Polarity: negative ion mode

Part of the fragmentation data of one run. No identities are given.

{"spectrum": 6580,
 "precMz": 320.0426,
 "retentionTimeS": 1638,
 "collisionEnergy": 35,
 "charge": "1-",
 "ms2": [[112.9976, 1], [165.0193, 25], [190.0145, 14], [222.0046, 1], [255.0277, 2], [266.0214, 5], [279.0294, 3], [293.0322, 21], [304.0239, 8], [320.0426, 100]]}

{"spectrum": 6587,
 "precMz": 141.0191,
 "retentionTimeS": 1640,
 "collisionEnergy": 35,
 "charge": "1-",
 "ms2": [[65.0131, 18], [90.0082, 4], [114.0082, 100], [115.9330, 9], [141.0191, 72]]}

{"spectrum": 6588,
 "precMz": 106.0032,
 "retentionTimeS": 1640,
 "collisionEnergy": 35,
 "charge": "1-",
 "ms2": [[63.9610, 7], [64.0178, 49], [65.0131, 100], [65.9971, 5], [78.9844, 4], [106.0032, 9]]}

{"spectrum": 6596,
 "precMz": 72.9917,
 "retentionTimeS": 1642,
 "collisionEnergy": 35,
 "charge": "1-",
 "ms2": [[72.9916, 100], [73.0280, 37]]}

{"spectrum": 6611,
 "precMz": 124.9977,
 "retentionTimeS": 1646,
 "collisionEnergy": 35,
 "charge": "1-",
 "ms2": [[67.8926, 1], [81.0079, 1], [124.9978, 100]]}

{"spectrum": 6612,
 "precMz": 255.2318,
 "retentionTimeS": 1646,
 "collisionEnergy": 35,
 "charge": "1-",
 "ms2": [[255.2319, 100]]}

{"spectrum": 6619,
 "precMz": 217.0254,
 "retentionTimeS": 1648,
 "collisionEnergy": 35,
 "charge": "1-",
 "ms2": [[190.0144, 100], [217.0256, 24]]}

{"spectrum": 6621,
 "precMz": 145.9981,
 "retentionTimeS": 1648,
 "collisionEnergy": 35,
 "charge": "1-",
 "ms2": [[65.9970, 100], [102.0083, 8], [145.9980, 47]]}

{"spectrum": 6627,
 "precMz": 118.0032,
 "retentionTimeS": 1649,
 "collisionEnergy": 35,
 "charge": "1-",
 "ms2": [[65.9971, 8], [67.0302, 1], [118.0032, 100]]}

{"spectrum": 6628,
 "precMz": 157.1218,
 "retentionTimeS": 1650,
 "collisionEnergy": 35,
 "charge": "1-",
 "ms2": [[102.0082, 80], [113.0592, 8], [130.0032, 21], [157.1219, 100]]}

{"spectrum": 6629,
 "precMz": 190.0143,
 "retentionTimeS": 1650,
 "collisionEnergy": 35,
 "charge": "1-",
 "ms2": [[65.9969, 1], [114.0080, 2], [136.9975, 1], [164.0096, 1], [190.0145, 100]]}

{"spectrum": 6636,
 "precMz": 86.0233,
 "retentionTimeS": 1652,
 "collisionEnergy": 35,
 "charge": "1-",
 "ms2": [[56.0015, 1], [59.0124, 2], [83.0572, 1], [86.0232, 100]]}

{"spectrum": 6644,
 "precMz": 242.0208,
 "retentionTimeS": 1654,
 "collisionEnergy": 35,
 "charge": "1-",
 "ms2": [[65.9970, 2], [114.0082, 1], [144.0187, 1], [171.0298, 2], [181.1575, 1], [190.0143, 13], [197.0092, 1], [197.1533, 1], [225.1480, 3], [242.0211, 100]]}

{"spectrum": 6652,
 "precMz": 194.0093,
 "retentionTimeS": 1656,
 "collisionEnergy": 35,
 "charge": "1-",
 "ms2": [[65.9970, 100], [102.0082, 45], [194.0094, 63]]}

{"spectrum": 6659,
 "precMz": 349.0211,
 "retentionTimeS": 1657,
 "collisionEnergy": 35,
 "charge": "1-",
 "ms2": [[157.0142, 6], [165.0192, 100], [190.0144, 8], [206.0093, 4], [266.0211, 11], [293.0318, 11], [294.0156, 21], [321.0266, 10], [349.0199, 26]]}

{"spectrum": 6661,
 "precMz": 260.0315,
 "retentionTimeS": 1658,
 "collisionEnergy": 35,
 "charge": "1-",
 "ms2": [[190.0144, 100], [217.0256, 40]]}

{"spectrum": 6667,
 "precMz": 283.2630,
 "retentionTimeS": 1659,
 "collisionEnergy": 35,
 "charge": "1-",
 "ms2": [[190.0135, 1], [217.0256, 1], [229.0263, 1], [256.0370, 4], [283.2631, 100]]}

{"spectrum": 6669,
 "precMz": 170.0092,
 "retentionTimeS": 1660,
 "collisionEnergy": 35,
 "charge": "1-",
 "ms2": [[65.9970, 70], [89.0129, 12], [90.0083, 16], [100.9865, 16], [102.0084, 21], [118.0032, 64], [127.0750, 21], [142.9637, 51], [144.0188, 100], [170.0098, 67]]}

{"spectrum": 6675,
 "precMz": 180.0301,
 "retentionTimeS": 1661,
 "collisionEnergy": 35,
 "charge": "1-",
 "ms2": [[65.0130, 2], [65.9970, 2], [66.0164, 2], [67.0004, 1], [109.0028, 1], [110.0062, 2], [126.0083, 8], [137.0174, 1], [153.0196, 3], [180.0301, 100]]}

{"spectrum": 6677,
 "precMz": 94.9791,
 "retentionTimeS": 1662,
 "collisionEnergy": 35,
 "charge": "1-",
 "ms2": [[76.9686, 100], [94.9791, 94]]}

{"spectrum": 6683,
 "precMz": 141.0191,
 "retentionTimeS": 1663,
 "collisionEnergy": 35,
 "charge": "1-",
 "ms2": [[65.0131, 17], [90.0083, 4], [97.0645, 4], [114.0082, 100], [115.9332, 8], [141.0191, 72]]}

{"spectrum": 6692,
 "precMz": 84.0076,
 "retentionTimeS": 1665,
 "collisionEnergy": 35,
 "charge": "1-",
 "ms2": [[50.6549, 21], [55.4474, 22], [66.5440, 25], [68.7142, 27], [84.0076, 100]]}

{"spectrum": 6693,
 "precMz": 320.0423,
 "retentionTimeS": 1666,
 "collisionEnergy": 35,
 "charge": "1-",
 "ms2": [[165.0192, 26], [180.0171, 1], [190.0144, 14], [222.0046, 1], [266.0207, 4], [279.0288, 1], [293.0064, 1], [293.0322, 21], [304.0241, 9], [320.0425, 100]]}

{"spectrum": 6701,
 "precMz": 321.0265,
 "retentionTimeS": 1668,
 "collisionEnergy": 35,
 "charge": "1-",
 "ms2": [[165.0192, 100], [190.0145, 9], [266.0210, 12], [293.0319, 13]]}

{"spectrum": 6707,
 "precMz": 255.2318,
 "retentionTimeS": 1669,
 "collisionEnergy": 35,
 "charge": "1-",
 "ms2": [[255.2319, 100]]}

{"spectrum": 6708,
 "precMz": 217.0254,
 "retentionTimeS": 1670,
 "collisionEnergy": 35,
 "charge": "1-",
 "ms2": [[190.0144, 100], [217.0256, 25]]}

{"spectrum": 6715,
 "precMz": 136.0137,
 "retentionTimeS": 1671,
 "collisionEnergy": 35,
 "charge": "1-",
 "ms2": [[65.0131, 96], [65.9971, 100], [93.0079, 5], [109.0028, 14], [109.9405, 34], [136.0137, 41]]}

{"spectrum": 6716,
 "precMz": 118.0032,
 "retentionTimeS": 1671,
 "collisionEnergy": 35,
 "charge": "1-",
 "ms2": [[65.9970, 9], [110.0436, 1], [118.0032, 100]]}

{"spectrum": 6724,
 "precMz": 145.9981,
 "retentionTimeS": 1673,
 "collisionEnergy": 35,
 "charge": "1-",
 "ms2": [[65.9971, 100], [102.0082, 8], [145.9981, 45]]}

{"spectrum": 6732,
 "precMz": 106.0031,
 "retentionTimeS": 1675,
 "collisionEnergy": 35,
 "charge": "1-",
 "ms2": [[63.9608, 7], [64.0052, 10], [64.0178, 49], [64.9498, 6], [65.0131, 100], [65.9967, 8], [78.9842, 9], [79.0285, 7], [88.0386, 7], [106.0029, 17]]}

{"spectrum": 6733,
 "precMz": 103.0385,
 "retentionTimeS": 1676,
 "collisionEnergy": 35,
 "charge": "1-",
 "ms2": [[57.0332, 8], [59.0124, 100], [60.9917, 9], [61.9950, 6], [73.0280, 26], [103.0386, 68]]}

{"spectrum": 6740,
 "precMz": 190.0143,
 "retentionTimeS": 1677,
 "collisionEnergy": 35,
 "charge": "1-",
 "ms2": [[65.9970, 1], [114.0078, 2], [136.9979, 2], [164.0090, 1], [190.0145, 100]]}

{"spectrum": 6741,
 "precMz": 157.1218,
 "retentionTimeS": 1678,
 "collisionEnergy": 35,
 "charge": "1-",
 "ms2": [[102.0083, 87], [113.0592, 8], [130.0032, 22], [157.1219, 100]]}

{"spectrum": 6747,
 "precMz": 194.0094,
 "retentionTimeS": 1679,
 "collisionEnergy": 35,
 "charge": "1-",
 "ms2": [[65.9971, 100], [102.0083, 47], [194.0094, 67]]}

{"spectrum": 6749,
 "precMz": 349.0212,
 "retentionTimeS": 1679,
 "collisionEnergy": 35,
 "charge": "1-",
 "ms2": [[157.0142, 6], [165.0193, 100], [190.0143, 8], [206.0096, 5], [266.0211, 10], [293.0320, 15], [294.0155, 23], [321.0265, 11], [349.0204, 28]]}
